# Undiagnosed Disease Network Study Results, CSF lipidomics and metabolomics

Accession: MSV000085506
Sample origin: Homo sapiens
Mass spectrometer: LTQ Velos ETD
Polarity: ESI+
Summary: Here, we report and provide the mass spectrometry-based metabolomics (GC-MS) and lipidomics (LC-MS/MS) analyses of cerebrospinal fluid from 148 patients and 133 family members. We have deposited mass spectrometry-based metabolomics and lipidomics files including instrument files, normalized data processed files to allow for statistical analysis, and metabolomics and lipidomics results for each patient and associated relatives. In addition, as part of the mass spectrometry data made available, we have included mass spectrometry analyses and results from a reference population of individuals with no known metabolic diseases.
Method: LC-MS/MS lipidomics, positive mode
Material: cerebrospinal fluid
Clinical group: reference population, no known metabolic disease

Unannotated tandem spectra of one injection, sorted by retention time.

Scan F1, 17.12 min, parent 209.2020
m/z 109.0745;1 | 133.1723;1 | 137.1323;1 | 149.1346;19 | 151.1832;3 | 153.1949;3 | 163.1388;4 | 165.1926;1 | 167.1588;18 | 168.1373;1 | 181.2358;2 | 191.0813;46 | 192.1974;11 | 209.1983;100

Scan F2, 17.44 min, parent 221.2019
m/z 109.1262;6 | 113.0586;5 | 121.1021;5 | 123.1423;5 | 125.1253;19 | 133.0656;7 | 159.1648;6 | 161.1364;19 | 162.1051;10 | 163.1785;23 | 165.0642;17 | 193.1726;9 | 203.1327;100 | 203.9644;18

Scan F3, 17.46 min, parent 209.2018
m/z 100.0992;19 | 124.0825;14 | 135.1278;9 | 139.1187;35 | 148.9862;49 | 151.0656;13 | 152.1403;31 | 153.1904;15 | 163.1573;10 | 167.0496;48 | 181.1989;10 | 182.2104;64 | 191.0745;100 | 192.1360;21

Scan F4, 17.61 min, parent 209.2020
m/z 99.0150;5 | 113.0850;5 | 138.1464;5 | 139.1745;25 | 149.1057;47 | 151.1925;8 | 152.1905;40 | 153.2006;15 | 163.0821;7 | 167.1415;36 | 181.0769;9 | 182.1941;54 | 191.1200;100 | 192.1928;21

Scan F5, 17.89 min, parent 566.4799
m/z 255.2560;50 | 436.3708;8 | 437.3193;100 | 437.9431;2 | 547.4245;1 | 548.5927;6 | 549.4604;37 | 566.4760;2

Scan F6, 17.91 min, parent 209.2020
m/z 109.0682;5 | 135.1150;8 | 138.1511;3 | 139.1811;21 | 149.0008;45 | 151.1391;12 | 152.1493;36 | 153.1749;14 | 163.1899;10 | 167.1780;39 | 173.1844;4 | 181.2327;4 | 182.1790;40 | 191.1565;100

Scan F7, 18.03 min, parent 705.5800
m/z 125.0003;2 | 184.0742;100 | 185.0777;26 | 186.0785;10

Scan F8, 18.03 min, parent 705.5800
m/z 184.0416;100 | 185.0319;28 | 186.0322;9 | 686.6454;6 | 687.6096;10

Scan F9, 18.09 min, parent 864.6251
m/z 550.3242;18 | 725.5882;24 | 726.6861;25 | 779.6426;25 | 804.5790;33 | 805.5709;37 | 806.6398;100 | 808.4081;44 | 826.1995;13 | 828.6426;29 | 829.6512;12 | 832.6492;18 | 846.6007;44 | 847.6293;32

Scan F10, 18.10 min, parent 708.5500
m/z 184.0671;100 | 185.0722;26 | 186.0797;11 | 309.3668;1 | 323.2901;2 | 648.7867;1 | 649.5966;3 | 690.5944;2 | 691.5522;2

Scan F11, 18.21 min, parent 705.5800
m/z 125.0007;2 | 184.0742;100 | 185.0779;26 | 186.0785;11

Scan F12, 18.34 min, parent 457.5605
m/z 120.9930;100 | 122.0585;2 | 123.0006;1 | 397.1253;3 | 439.2946;4
